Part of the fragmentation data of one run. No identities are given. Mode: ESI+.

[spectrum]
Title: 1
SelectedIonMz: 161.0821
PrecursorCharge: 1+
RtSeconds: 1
#m/e,Relative
161.0821,1.000
120.0557,0.826
93.0451,0.618
68.0501,0.335
121.0638,0.246
119.0607,0.215
134.0715,0.193
96.0449,0.189
95.0609,0.161
79.0295,0.145
54.0344,0.106
111.0554,0.101
69.0452,0.092
67.0295,0.091

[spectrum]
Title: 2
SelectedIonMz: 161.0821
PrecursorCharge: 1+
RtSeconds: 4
#m/e,Relative
161.0821,1.000
120.0558,0.748
93.0451,0.665
68.0501,0.348
121.0639,0.339
96.0449,0.234
119.0607,0.197
95.0608,0.193
134.0714,0.185
54.0346,0.172
79.0295,0.167
92.0499,0.090
111.0555,0.090
108.0558,0.087

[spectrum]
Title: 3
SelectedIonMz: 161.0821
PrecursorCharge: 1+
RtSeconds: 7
#m/e,Relative
161.0822,1.000
120.0558,0.932
93.0451,0.655
68.0501,0.356
121.0640,0.273
96.0447,0.265
119.0606,0.222
95.0607,0.218
134.0712,0.169
79.0296,0.148
54.0345,0.136
69.0453,0.116
92.0498,0.105
111.0555,0.092

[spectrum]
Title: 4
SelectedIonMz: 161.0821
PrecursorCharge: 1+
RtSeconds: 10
#m/e,Relative
161.0821,1.000
120.0558,0.778
93.0451,0.661
68.0501,0.365
96.0447,0.244
121.0639,0.242
95.0608,0.204
134.0712,0.186
119.0605,0.184
54.0345,0.140
92.0498,0.102
79.0295,0.100
111.0556,0.096
67.0296,0.082

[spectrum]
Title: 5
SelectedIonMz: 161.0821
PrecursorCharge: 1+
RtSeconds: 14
#m/e,Relative
161.0821,1.000
120.0558,0.791
93.0451,0.660
68.0500,0.352
121.0637,0.303
96.0447,0.247
134.0711,0.206
119.0605,0.202
95.0608,0.191
54.0344,0.161
79.0296,0.137
111.0555,0.123
92.0499,0.083
108.0559,0.074

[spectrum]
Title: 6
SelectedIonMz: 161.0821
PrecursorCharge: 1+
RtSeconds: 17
#m/e,Relative
161.0821,1.000
120.0557,0.821
93.0451,0.630
68.0501,0.342
121.0638,0.273
119.0606,0.253
96.0448,0.237
134.0715,0.232
95.0606,0.212
54.0345,0.151
79.0295,0.116
92.0499,0.098
69.0452,0.098
111.0554,0.096

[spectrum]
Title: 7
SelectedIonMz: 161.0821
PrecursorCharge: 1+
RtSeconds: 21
#m/e,Relative
161.0821,1.000
120.0557,0.953
93.0451,0.807
68.0501,0.367
96.0448,0.287
121.0637,0.258
95.0608,0.249
119.0608,0.222
134.0711,0.159
79.0296,0.143
54.0344,0.124
92.0498,0.113
67.0297,0.102
108.0558,0.093

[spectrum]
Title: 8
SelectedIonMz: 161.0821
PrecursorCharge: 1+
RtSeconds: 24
#m/e,Relative
161.0820,1.000
120.0558,0.941
93.0451,0.768
68.0501,0.382
121.0640,0.324
119.0605,0.277
96.0447,0.230
134.0717,0.209
95.0606,0.203
79.0296,0.152
54.0346,0.140
92.0499,0.122
64.9213,0.115
111.0555,0.113

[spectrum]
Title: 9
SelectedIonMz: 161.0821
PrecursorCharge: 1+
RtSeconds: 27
#m/e,Relative
161.0821,1.000
120.0557,0.770
93.0451,0.643
68.0500,0.359
96.0447,0.275
121.0639,0.248
119.0606,0.226
134.0713,0.210
95.0607,0.196
79.0295,0.168
54.0346,0.151
111.0554,0.090
108.0558,0.080
92.0498,0.077

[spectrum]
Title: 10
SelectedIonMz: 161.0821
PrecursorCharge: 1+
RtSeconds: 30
#m/e,Relative
161.0822,1.000
120.0558,0.913
93.0451,0.663
68.0501,0.431
121.0638,0.323
96.0449,0.230
134.0714,0.213
119.0607,0.178
95.0609,0.169
79.0294,0.131
92.0499,0.103
54.0344,0.093
67.0294,0.090
108.0558,0.046

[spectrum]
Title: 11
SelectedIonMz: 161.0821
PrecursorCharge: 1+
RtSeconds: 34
#m/e,Relative
161.0821,1.000
120.0558,0.806
93.0450,0.770
68.0501,0.357
121.0637,0.275
96.0447,0.238
134.0713,0.230
95.0609,0.208
119.0606,0.183
69.0452,0.114
79.0296,0.113
54.0344,0.107
64.9191,0.099
92.0499,0.095

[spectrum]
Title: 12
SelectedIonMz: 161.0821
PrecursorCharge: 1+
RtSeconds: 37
#m/e,Relative
161.0819,1.000
120.0557,0.776
93.0451,0.541
68.0501,0.395
121.0637,0.313
96.0448,0.261
119.0608,0.229
95.0607,0.202
134.0716,0.170
79.0295,0.156
92.0497,0.113
54.0344,0.104
111.0553,0.098
108.0560,0.057

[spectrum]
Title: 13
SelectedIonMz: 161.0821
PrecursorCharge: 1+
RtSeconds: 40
#m/e,Relative
161.0820,1.000
120.0559,0.852
93.0451,0.653
68.0501,0.395
121.0640,0.296
119.0608,0.250
96.0451,0.242
95.0606,0.197
79.0295,0.156
134.0710,0.151
54.0346,0.116
111.0553,0.072
69.0454,0.068
108.0560,0.067

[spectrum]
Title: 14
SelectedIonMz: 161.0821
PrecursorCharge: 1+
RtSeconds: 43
#m/e,Relative
161.0821,1.000
120.0557,0.907
93.0450,0.660
68.0501,0.341
96.0447,0.288
134.0713,0.241
95.0607,0.237
121.0639,0.234
119.0610,0.178
54.0345,0.115
67.0297,0.109
79.0294,0.107
69.0454,0.100
64.9772,0.056

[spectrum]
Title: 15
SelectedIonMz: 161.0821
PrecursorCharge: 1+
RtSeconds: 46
#m/e,Relative
161.0822,1.000
120.0558,0.776
93.0451,0.681
68.0501,0.359
96.0448,0.246
121.0639,0.213
119.0607,0.203
134.0712,0.192
95.0608,0.170
79.0296,0.136
54.0345,0.105
111.0557,0.102
69.0454,0.061
92.0500,0.061

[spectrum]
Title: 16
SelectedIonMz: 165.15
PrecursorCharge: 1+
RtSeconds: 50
#m/e,Relative
115.9642,1.000
116.9719,0.284
114.9863,0.191
79.0217,0.159
133.9746,0.146
113.9639,0.120
123.9914,0.097
150.9509,0.085
62.0191,0.079
72.9376,0.055
142.9666,0.046
102.9565,0.046
114.9661,0.044
84.9461,0.039

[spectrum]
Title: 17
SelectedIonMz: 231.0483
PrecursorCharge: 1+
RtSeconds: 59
#m/e,Relative
85.9801,1.000
231.0481,0.206
114.0915,0.149
148.9703,0.066

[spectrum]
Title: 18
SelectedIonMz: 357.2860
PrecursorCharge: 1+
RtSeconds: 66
#m/e,Relative
227.1752,1.000
114.0915,0.971
244.2018,0.559
357.2858,0.521
340.2590,0.346
131.1179,0.311
209.1648,0.222
322.2486,0.135
96.0811,0.131
339.2750,0.103
226.1911,0.087
228.1788,0.061
113.1075,0.058
245.2045,0.036

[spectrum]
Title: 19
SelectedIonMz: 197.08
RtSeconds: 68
#m/e,Relative
118.9251,1.000
90.9481,0.839
61.0113,0.519
136.9354,0.503
150.9511,0.457
134.9563,0.413
72.9377,0.364
105.9174,0.343
79.0218,0.302
55.9351,0.286
151.9588,0.273
152.9676,0.197
71.9298,0.197
197.0786,0.188

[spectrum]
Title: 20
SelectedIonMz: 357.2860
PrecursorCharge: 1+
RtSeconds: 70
#m/e,Relative
227.1752,1.000
114.0915,0.875
244.2017,0.591
357.2857,0.451
340.2587,0.318
131.1180,0.286
209.1646,0.237
96.0811,0.154
339.2752,0.138
322.2483,0.096
226.1913,0.090
228.1796,0.074
113.1075,0.051
65.0760,0.049

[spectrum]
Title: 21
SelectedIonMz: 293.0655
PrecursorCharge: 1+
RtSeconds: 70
#m/e,Relative
219.0651,1.000
247.0601,0.871
221.0444,0.789
159.0441,0.762
187.0390,0.751
215.0339,0.668
263.0549,0.511
85.0289,0.455
193.0496,0.438
275.0550,0.383
195.0287,0.349
205.0496,0.327
293.0654,0.301
233.0443,0.271

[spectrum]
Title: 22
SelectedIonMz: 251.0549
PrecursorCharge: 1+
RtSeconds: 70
#m/e,Relative
205.0495,1.000
233.0444,0.677
177.0546,0.350
219.0287,0.342
191.0338,0.249
175.0389,0.199
147.0440,0.125
173.0233,0.083
206.0531,0.076
190.0260,0.066
119.0493,0.064
234.0476,0.057
149.0596,0.049
145.0284,0.049

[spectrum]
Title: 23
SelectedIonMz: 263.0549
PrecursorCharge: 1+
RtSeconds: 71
#m/e,Relative
195.0289,1.000
245.0445,0.390
175.0390,0.350
217.0495,0.273
147.0441,0.222
230.0210,0.208
235.0602,0.182
207.0652,0.155
189.0546,0.134
202.0261,0.130
227.0339,0.123
220.0366,0.116
263.0548,0.101
193.0497,0.096

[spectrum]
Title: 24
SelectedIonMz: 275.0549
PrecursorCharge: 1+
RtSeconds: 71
#m/e,Relative
159.0441,1.000
187.0390,0.933
219.0653,0.862
233.0444,0.542
247.0602,0.489
205.0495,0.472
215.0339,0.458
275.0550,0.444
204.0417,0.340
232.0367,0.289
191.0703,0.270
216.0414,0.227
229.0498,0.219
179.0340,0.201

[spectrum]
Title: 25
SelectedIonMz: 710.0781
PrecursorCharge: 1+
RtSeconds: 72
#m/e,Relative
322.9848,1.000
321.9770,0.994
418.0197,0.504
334.9844,0.445
333.9768,0.373
281.9817,0.172
221.0444,0.168
400.0089,0.162
339.9875,0.132
315.9671,0.126
279.9662,0.116
307.9618,0.105
287.9709,0.102
401.0161,0.100

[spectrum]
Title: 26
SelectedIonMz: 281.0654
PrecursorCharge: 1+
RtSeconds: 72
#m/e,Relative
197.0445,1.000
175.0390,0.565
235.0600,0.488
207.0652,0.474
263.0549,0.400
245.0443,0.345
193.0497,0.340
179.0339,0.250
147.0441,0.195
153.0547,0.144
195.0287,0.140
217.0495,0.127
205.0494,0.114
221.0440,0.113

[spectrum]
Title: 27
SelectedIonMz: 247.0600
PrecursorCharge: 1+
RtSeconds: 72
#m/e,Relative
159.0441,1.000
187.0390,0.979
219.0652,0.921
215.0339,0.723
247.0601,0.664
204.0417,0.417
232.0365,0.311
191.0703,0.245
131.0492,0.226
176.0468,0.179
205.0493,0.177
229.0498,0.125
220.0683,0.091
177.0546,0.083

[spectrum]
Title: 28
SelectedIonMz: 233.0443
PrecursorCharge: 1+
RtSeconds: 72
#m/e,Relative
205.0495,1.000
233.0444,0.558
177.0546,0.263
190.0261,0.255
162.0311,0.138
218.0210,0.105
206.0530,0.096
173.0234,0.086
145.0285,0.038
176.0468,0.037

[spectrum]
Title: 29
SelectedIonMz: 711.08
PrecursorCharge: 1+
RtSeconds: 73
#m/e,Relative
322.9847,1.000
334.9847,0.474
321.9773,0.334
418.0200,0.197
333.9772,0.146
323.9884,0.113
221.0445,0.101
307.9617,0.089
282.9886,0.087
335.9893,0.079
319.9610,0.075
401.0154,0.073
266.9590,0.073
280.9740,0.071

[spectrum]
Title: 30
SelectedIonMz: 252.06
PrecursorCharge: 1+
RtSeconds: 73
#m/e,Relative
205.0497,1.000
233.0446,0.666
177.0548,0.367
219.0290,0.357
206.0532,0.279
191.0339,0.264
175.0392,0.218
234.0480,0.213
147.0442,0.129
220.0324,0.107
178.0581,0.086
173.0235,0.084
192.0386,0.082
190.0260,0.080

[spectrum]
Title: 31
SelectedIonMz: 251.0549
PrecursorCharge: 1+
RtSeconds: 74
#m/e,Relative
205.0495,1.000
233.0443,0.710
219.0287,0.372
177.0546,0.350
191.0337,0.260
175.0390,0.208
147.0441,0.121
173.0233,0.083
206.0534,0.081
190.0261,0.076
234.0475,0.071
119.0493,0.069
145.0281,0.057
149.0596,0.042

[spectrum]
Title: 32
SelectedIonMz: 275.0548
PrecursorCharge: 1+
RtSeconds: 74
#m/e,Relative
159.0441,1.000
219.0652,0.889
187.0390,0.884
275.0549,0.614
260.0316,0.577
205.0495,0.527
247.0601,0.520
233.0443,0.504
215.0338,0.464
204.0417,0.316
232.0365,0.306
191.0702,0.271
216.0417,0.248
229.0495,0.215

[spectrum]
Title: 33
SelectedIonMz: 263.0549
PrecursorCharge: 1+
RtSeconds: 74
#m/e,Relative
195.0289,1.000
245.0445,0.416
175.0390,0.332
217.0495,0.246
147.0441,0.204
235.0602,0.176
230.0209,0.175
207.0652,0.146
189.0546,0.140
227.0338,0.122
263.0548,0.104
202.0262,0.102
220.0368,0.092
193.0498,0.090

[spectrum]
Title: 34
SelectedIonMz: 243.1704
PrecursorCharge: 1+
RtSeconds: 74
#m/e,Relative
114.0916,1.000
85.0653,0.387
113.0600,0.277
131.1180,0.141
115.0950,0.039

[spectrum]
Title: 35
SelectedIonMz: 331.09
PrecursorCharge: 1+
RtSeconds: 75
#m/e,Relative
182.0530,1.000
234.0477,0.915
206.0527,0.759
181.0499,0.692
222.0479,0.616
248.0641,0.607
220.0686,0.591
192.0371,0.542
198.0477,0.541
264.0582,0.504
196.0323,0.477
178.0216,0.412
246.0480,0.385
177.0180,0.379

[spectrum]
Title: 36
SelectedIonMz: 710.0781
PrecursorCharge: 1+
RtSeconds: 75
#m/e,Relative
322.9847,1.000
321.9770,0.864
418.0200,0.510
334.9846,0.428
333.9772,0.404
400.0086,0.158
221.0441,0.154
266.9578,0.131
281.9817,0.126
339.9876,0.111
307.9611,0.103
280.9734,0.089
352.9948,0.086
363.9882,0.082

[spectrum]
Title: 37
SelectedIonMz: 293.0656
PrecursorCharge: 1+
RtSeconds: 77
#m/e,Relative
219.0651,1.000
221.0445,0.938
247.0600,0.919
159.0440,0.902
187.0389,0.750
215.0339,0.697
193.0495,0.517
85.0289,0.490
275.0549,0.441
263.0547,0.418
205.0493,0.390
195.0287,0.367
191.0337,0.311
233.0437,0.269

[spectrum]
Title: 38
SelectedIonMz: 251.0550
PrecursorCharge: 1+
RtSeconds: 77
#m/e,Relative
205.0494,1.000
233.0443,0.672
219.0287,0.354
177.0546,0.329
191.0338,0.263
175.0390,0.187
147.0440,0.136
206.0531,0.077
173.0232,0.077
190.0257,0.068
234.0477,0.066
119.0495,0.061
145.0283,0.052
149.0594,0.042

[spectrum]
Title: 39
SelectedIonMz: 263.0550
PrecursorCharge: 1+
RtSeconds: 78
#m/e,Relative
195.0287,1.000
245.0442,0.401
175.0389,0.392
217.0495,0.269
147.0441,0.202
230.0210,0.173
235.0599,0.141
207.0650,0.140
189.0545,0.125
220.0362,0.116
202.0255,0.112
193.0493,0.105
227.0336,0.101
263.0549,0.098

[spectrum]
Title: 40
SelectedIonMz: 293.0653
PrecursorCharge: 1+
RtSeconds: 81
#m/e,Relative
219.0649,1.000
221.0440,0.895
187.0391,0.879
247.0596,0.767
159.0440,0.733
215.0338,0.608
263.0546,0.539
193.0494,0.523
85.0288,0.495
275.0554,0.484
195.0281,0.397
205.0489,0.366
293.0645,0.339
233.0435,0.316

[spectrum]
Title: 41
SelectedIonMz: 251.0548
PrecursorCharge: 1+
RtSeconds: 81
#m/e,Relative
205.0494,1.000
233.0441,0.642
219.0286,0.308
177.0546,0.292
191.0337,0.258
175.0388,0.169
147.0436,0.109
206.0536,0.078
65.0739,0.066
173.0230,0.064
234.0475,0.062
119.0491,0.054
190.0257,0.045
145.0281,0.042

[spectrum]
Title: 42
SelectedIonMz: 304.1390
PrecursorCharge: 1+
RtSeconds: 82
#m/e,Relative
142.0861,1.000
184.0968,0.826
85.0288,0.685
97.0286,0.452
69.0705,0.174
208.0959,0.172
114.0914,0.132
109.0285,0.112
69.0340,0.104
127.0391,0.102
71.0860,0.097
60.0450,0.095
103.0393,0.082
250.1075,0.045

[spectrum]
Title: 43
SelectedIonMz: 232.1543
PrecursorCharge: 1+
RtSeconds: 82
#m/e,Relative
114.0915,1.000
214.1435,0.264
132.1019,0.174
101.0600,0.052
55.0549,0.051
205.0496,0.048
115.0947,0.041
96.0811,0.039
115.0757,0.035
69.0705,0.032

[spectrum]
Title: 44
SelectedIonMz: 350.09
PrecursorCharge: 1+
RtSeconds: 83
#m/e,Relative
185.0419,1.000
187.0364,0.414
147.0439,0.181
186.0453,0.103
188.0393,0.032
203.0526,0.031
293.0608,0.031

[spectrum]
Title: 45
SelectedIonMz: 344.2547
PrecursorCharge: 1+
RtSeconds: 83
#m/e,Relative
114.0914,1.000
227.1751,0.351
131.1178,0.181
326.2435,0.157
244.2017,0.122
228.1591,0.120
327.2264,0.111
96.0811,0.050
89.0600,0.039
214.1431,0.035
115.0947,0.034

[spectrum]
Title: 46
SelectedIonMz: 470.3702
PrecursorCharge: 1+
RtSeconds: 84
#m/e,Relative
227.1752,1.000
114.0915,0.974
470.3697,0.588
357.2857,0.581
244.2017,0.526
340.2589,0.476
209.1647,0.470
322.2485,0.421
453.3434,0.262
96.0811,0.256
452.3595,0.223
226.1911,0.205
131.1178,0.182
339.2758,0.151

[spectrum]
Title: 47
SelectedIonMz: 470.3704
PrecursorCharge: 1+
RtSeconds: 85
#m/e,Relative
114.0915,1.000
227.1752,0.752
244.2017,0.443
209.1647,0.393
357.2858,0.389
470.3696,0.333
340.2576,0.314
322.2486,0.258
96.0811,0.226
131.1179,0.196
453.3463,0.188
226.1912,0.183
228.1790,0.181
358.2894,0.179

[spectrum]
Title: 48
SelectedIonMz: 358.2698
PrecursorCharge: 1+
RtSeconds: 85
#m/e,Relative
114.0915,1.000
228.1592,0.574
227.1752,0.413
245.1855,0.250
358.2692,0.163
341.2422,0.141
96.0811,0.106
340.2596,0.105
132.1018,0.099
209.1648,0.095
63.8940,0.080
131.1180,0.062
322.2478,0.041
229.1622,0.037

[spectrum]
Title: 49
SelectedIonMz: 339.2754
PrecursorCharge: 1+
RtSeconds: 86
#m/e,Relative
339.2754,1.000
114.0915,0.315
227.1751,0.163
96.0811,0.145
209.1649,0.135
203.0338,0.061
113.1076,0.046
322.2493,0.041
226.1912,0.036
131.1178,0.023
69.0704,0.017
163.0388,0.010

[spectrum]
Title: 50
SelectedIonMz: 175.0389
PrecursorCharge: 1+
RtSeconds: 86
#m/e,Relative
175.0388,1.000
91.0546,0.149
147.0439,0.121
119.0492,0.100
131.0490,0.028
148.0472,0.008
79.0547,0.008
129.0336,0.006

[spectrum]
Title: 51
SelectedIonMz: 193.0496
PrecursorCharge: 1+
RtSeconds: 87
#m/e,Relative
147.0439,1.000
119.0492,0.995
91.0546,0.614
193.0494,0.364
175.0388,0.345
165.0545,0.132
81.0340,0.074
95.0494,0.073
79.0547,0.072
148.0472,0.056
133.0647,0.043
109.0649,0.043
120.0526,0.042
121.0649,0.038

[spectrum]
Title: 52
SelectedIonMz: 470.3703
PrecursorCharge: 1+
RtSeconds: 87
#m/e,Relative
114.0916,1.000
227.1753,0.873
357.2859,0.502
470.3688,0.498
244.2019,0.487
209.1648,0.441
340.2590,0.428
322.2487,0.371
63.9442,0.284
453.3451,0.246
452.3586,0.242
131.1181,0.220
96.0812,0.205
226.1915,0.187

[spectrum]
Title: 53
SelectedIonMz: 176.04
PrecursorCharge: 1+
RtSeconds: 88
#m/e,Relative
176.0422,1.000
91.0546,0.839
147.0440,0.653
119.0494,0.527
131.0492,0.190
148.0474,0.111
92.0579,0.098
120.0526,0.082
129.0337,0.049
132.0524,0.031
79.0548,0.027

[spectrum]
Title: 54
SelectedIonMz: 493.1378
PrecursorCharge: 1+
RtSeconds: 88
#m/e,Relative
147.0441,1.000
79.0217,0.827
175.0388,0.748
64.9084,0.303
165.0545,0.211
119.0494,0.208
193.0490,0.096
325.0356,0.047
226.9683,0.041
91.0544,0.041
84.9150,0.039
148.0471,0.038
152.8699,0.037

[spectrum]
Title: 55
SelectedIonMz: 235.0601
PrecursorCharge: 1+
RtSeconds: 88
#m/e,Relative
175.0389,1.000
176.0422,0.213
147.0440,0.109
193.0495,0.059
91.0546,0.043
119.0493,0.040

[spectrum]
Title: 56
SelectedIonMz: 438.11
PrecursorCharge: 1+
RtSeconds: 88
#m/e,Relative
275.0524,1.000
276.0558,0.264
187.0365,0.156
197.0210,0.083
171.0416,0.073
175.0391,0.059
147.0439,0.058
215.0312,0.042
185.0416,0.039
277.0585,0.034
188.0399,0.032

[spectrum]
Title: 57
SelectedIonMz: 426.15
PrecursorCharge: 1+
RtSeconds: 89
#m/e,Relative
426.1443,1.000
293.0999,0.338
294.1026,0.057
239.2430,0.035
260.8023,0.029

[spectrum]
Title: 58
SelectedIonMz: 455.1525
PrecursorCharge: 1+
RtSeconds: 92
#m/e,Relative
192.0392,1.000
455.1525,0.780
64.0672,0.392
285.0933,0.232
193.0464,0.171
397.1104,0.166
424.1324,0.123
425.1425,0.058
141.0523,0.039
406.1261,0.033
177.0158,0.031

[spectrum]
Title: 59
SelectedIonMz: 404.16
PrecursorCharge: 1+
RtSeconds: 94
#m/e,Relative
285.0940,1.000
141.0521,0.522
286.0974,0.245
142.0557,0.053
303.1042,0.045

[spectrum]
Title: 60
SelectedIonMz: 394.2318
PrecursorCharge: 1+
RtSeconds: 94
#m/e,Relative
394.2311,1.000
266.1835,0.284
267.1867,0.020
377.2056,0.013
376.2210,0.011

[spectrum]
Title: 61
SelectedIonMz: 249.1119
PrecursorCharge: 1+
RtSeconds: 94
#m/e,Relative
249.1117,1.000
159.0803,0.730
187.0751,0.477
131.0854,0.316
189.0911,0.271
204.0775,0.262
161.0958,0.194
231.1009,0.191
129.0699,0.175
171.0807,0.160
188.9252,0.140
157.0645,0.139
205.0845,0.108
199.0754,0.097

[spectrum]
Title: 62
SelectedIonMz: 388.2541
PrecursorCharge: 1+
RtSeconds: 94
#m/e,Relative
89.0601,1.000
133.0857,0.319
114.0916,0.038

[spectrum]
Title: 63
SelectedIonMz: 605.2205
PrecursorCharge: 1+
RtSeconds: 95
#m/e,Relative
605.2209,1.000
443.1674,0.951
427.1363,0.281
442.1607,0.135
438.8138,0.074
341.6927,0.068
535.6215,0.064
517.0997,0.063
298.0429,0.061
106.0523,0.052

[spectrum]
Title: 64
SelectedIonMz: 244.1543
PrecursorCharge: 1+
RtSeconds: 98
#m/e,Relative
114.0915,1.000
85.0652,0.758
113.0598,0.458
132.1018,0.174
115.0949,0.045

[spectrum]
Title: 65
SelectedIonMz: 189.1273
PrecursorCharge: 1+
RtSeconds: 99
#m/e,Relative
189.1272,1.000
171.1166,0.820
156.0933,0.319
147.1168,0.206
145.1011,0.200
119.0856,0.171
159.1166,0.137
144.9474,0.088
174.1044,0.085
147.0811,0.074
143.0857,0.073
172.1203,0.060
69.0340,0.058
133.1011,0.051

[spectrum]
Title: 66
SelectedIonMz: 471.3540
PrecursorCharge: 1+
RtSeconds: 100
#m/e,Relative
114.0914,1.000
228.1591,0.892
227.1751,0.565
358.2698,0.547
245.1857,0.541
471.3539,0.517
209.1646,0.436
341.2421,0.396
453.3434,0.346
340.2592,0.324
322.2485,0.308
96.0811,0.237
63.9658,0.144
454.3309,0.130

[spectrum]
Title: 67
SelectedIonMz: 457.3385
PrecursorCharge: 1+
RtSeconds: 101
#m/e,Relative
114.0914,1.000
227.1751,0.420
228.1590,0.183
244.2018,0.166
439.3275,0.156
131.1178,0.118
340.2582,0.116
96.0811,0.106
357.2845,0.091
209.1649,0.091
327.2265,0.078
440.3123,0.078
226.1917,0.055
228.1790,0.036

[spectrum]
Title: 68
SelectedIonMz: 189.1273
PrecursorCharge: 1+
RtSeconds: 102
#m/e,Relative
131.0854,1.000
189.1272,0.669
171.1166,0.465
147.1167,0.452
156.0933,0.193
119.0855,0.175
145.1012,0.153
147.0806,0.130
144.9468,0.114
159.1167,0.090
161.0957,0.072
105.0702,0.046
133.1014,0.045
79.0216,0.043

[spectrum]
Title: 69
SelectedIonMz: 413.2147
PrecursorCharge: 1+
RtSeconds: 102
#m/e,Relative
413.2150,1.000
64.0096,0.185
203.0521,0.089
114.0914,0.016
129.9445,0.015
369.4389,0.013
123.8383,0.013
73.0055,0.010

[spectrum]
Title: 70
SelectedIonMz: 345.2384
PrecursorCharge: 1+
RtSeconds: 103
#m/e,Relative
114.0914,1.000
228.1590,0.583
327.2271,0.226
132.1018,0.168
245.1857,0.151
227.1749,0.083
96.0810,0.068
229.1623,0.040
55.0548,0.034
115.0753,0.031

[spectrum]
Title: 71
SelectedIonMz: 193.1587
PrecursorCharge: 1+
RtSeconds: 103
#m/e,Relative
83.0495,1.000
193.1585,0.455
81.0703,0.436
109.1013,0.261
137.0959,0.250
119.0856,0.233
107.0858,0.232
135.1166,0.228
69.0705,0.221
133.1008,0.211
55.0547,0.186
175.1479,0.163
109.0649,0.163
61.0112,0.154

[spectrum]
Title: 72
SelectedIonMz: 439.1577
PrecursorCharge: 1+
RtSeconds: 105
#m/e,Relative
439.1566,1.000
307.1146,0.132
114.0913,0.038
152.1068,0.009
176.1062,0.008
308.1180,0.008
106.0666,0.008
120.0986,0.008
405.6966,0.008
110.9686,0.007
131.1169,0.007

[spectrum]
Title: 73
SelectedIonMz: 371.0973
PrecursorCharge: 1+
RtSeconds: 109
#m/e,Relative
233.0443,1.000
205.0494,0.916
247.0599,0.846
275.0546,0.710
181.0494,0.664
85.0288,0.558
219.0649,0.481
191.0338,0.463
177.0181,0.435
209.0444,0.416
197.0444,0.371
221.0443,0.366
243.0285,0.322
215.0337,0.267

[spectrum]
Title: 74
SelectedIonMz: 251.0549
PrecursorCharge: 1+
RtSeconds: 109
#m/e,Relative
205.0495,1.000
233.0443,0.661
219.0287,0.344
177.0545,0.342
191.0338,0.279
175.0389,0.201
147.0440,0.134
173.0233,0.078
206.0533,0.074
119.0493,0.062
190.0258,0.058
145.0284,0.057
149.0598,0.048
234.0479,0.047

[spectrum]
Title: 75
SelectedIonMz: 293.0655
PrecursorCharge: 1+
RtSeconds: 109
#m/e,Relative
243.0287,1.000
219.0650,0.619
247.0599,0.581
263.0548,0.469
215.0338,0.386
275.0546,0.383
221.0443,0.308
260.0315,0.283
205.0494,0.235
293.0652,0.231
233.0442,0.230
207.0287,0.224
159.0439,0.214
244.0354,0.213

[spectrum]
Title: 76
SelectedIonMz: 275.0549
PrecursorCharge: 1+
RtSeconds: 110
#m/e,Relative
229.0494,1.000
275.0549,0.947
260.0314,0.781
247.0601,0.772
257.0442,0.768
199.0388,0.679
219.0651,0.635
243.0287,0.624
215.0337,0.604
159.0439,0.543
187.0389,0.472
216.0413,0.451
232.0364,0.375
205.0493,0.329

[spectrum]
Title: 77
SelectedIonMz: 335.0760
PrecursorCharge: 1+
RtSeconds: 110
#m/e,Relative
275.0546,1.000
233.0442,0.695
247.0600,0.499
204.0417,0.285
257.0443,0.281
231.0292,0.266
199.0387,0.264
205.0490,0.226
215.1278,0.203
335.0748,0.201
289.0709,0.181
215.0340,0.169
216.0410,0.158
229.0485,0.145

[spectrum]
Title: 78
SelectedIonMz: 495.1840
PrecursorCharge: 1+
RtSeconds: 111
#m/e,Relative
232.0705,1.000
495.1830,0.702
285.0944,0.426
233.0771,0.182
437.1415,0.111
464.1666,0.086
141.0521,0.081
169.0474,0.078
217.0472,0.055
437.2341,0.043
465.1704,0.040
286.0982,0.033
183.0630,0.032

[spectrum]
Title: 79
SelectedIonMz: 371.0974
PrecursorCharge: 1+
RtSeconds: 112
#m/e,Relative
233.0443,1.000
205.0496,0.844
247.0600,0.673
181.0495,0.641
275.0552,0.578
85.0290,0.538
209.0445,0.396
191.0338,0.396
219.0648,0.388
221.0447,0.348
177.0176,0.323
197.0444,0.315
103.0391,0.286
263.0555,0.285

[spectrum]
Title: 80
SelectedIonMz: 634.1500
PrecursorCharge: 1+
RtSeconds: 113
#m/e,Relative
331.0999,1.000
324.0239,0.425
325.0309,0.281
332.1031,0.219
634.1450,0.119
185.0420,0.115
487.0835,0.091
85.0290,0.056
326.0356,0.051
488.0887,0.046

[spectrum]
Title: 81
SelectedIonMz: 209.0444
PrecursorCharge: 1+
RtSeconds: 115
#m/e,Relative
209.0443,1.000
177.0181,0.355
194.0208,0.344
150.0311,0.156
181.0492,0.122
203.9381,0.078
149.0231,0.065
165.0546,0.058
185.9280,0.031
133.0284,0.029
85.0288,0.027
178.0215,0.022
121.0285,0.020
124.1203,0.019

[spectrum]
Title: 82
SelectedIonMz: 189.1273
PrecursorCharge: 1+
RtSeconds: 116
#m/e,Relative
189.1272,1.000
171.1166,0.748
156.0933,0.329
147.1167,0.292
145.1011,0.203
119.0857,0.124
159.1168,0.119
174.1035,0.099
147.0805,0.083
144.9471,0.069
172.1198,0.064
131.0854,0.059
105.0700,0.059
69.0340,0.058

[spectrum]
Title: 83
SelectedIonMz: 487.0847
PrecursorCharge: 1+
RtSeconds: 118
#m/e,Relative
324.0235,1.000
325.0300,0.473
185.0414,0.355
487.0828,0.210
408.6926,0.045
355.1710,0.043
348.2885,0.038
107.1440,0.035

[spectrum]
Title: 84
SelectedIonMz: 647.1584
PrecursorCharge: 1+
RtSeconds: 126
#m/e,Relative
331.0997,1.000
338.0394,0.322
647.1590,0.149
63.9172,0.107
339.0458,0.096
185.0418,0.081
332.1038,0.074
501.1013,0.056
187.0576,0.045
243.0838,0.030

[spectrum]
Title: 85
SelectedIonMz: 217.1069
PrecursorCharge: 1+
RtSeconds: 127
#m/e,Relative
155.0701,1.000
111.0443,0.637
173.0807,0.404
217.1068,0.211
83.0496,0.195
101.0600,0.139
55.0549,0.109
89.0601,0.078
129.0546,0.078
127.0754,0.076
156.0735,0.057
87.0445,0.049
85.0653,0.048
157.0110,0.044

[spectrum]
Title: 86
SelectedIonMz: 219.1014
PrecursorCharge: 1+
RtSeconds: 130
#m/e,Relative
189.0908,1.000
219.1017,0.465
174.0674,0.457
201.0908,0.376
131.0854,0.293
159.0803,0.258
157.0645,0.226
129.0699,0.154
186.0677,0.145
141.0695,0.140
190.0945,0.136
175.0750,0.126
192.9620,0.123
169.0641,0.116

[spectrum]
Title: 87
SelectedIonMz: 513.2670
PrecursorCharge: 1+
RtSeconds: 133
#m/e,Relative
513.2676,1.000
303.1052,0.358
63.9546,0.228
63.9508,0.200
114.0916,0.151
60.0868,0.034
285.7107,0.030
244.1704,0.027
359.8010,0.026

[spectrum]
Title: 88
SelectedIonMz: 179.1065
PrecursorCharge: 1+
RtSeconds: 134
#m/e,Relative
179.1065,1.000
133.1012,0.550
107.0858,0.319
161.0959,0.269
93.0702,0.129
105.0701,0.079
121.0648,0.059
91.0545,0.046
134.9561,0.041
119.0856,0.035
135.1168,0.034
134.1043,0.032
137.0597,0.032
151.1119,0.030

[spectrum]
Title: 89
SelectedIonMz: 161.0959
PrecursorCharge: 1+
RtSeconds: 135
#m/e,Relative
133.1012,1.000
105.0702,0.436
161.0961,0.426
91.0547,0.107
134.1045,0.055
119.0857,0.055
131.0855,0.050
146.0727,0.035
143.0857,0.030

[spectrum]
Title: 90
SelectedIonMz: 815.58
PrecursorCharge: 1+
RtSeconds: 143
#m/e,Relative
815.5814,1.000
441.1517,0.008
753.1575,0.007
140.8669,0.007
214.2722,0.006
452.8642,0.006
406.2309,0.006

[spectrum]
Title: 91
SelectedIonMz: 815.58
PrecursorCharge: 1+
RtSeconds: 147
#m/e,Relative
815.5809,1.000
744.0591,0.007
246.1173,0.006
485.6521,0.006

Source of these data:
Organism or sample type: Euphorbiaceae
Mass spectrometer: Q-Exactive Plus
Preparation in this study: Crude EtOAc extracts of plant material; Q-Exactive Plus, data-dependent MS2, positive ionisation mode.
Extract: ethyl acetate
Method: Q-Exactive Plus, ddMS2, positive mode
Material: plant crude extract
Setting: New Caledonia
Dataset: New Caledonian Euphorbiaceae part1
Tags: euphorbiaceae, new-caledonia
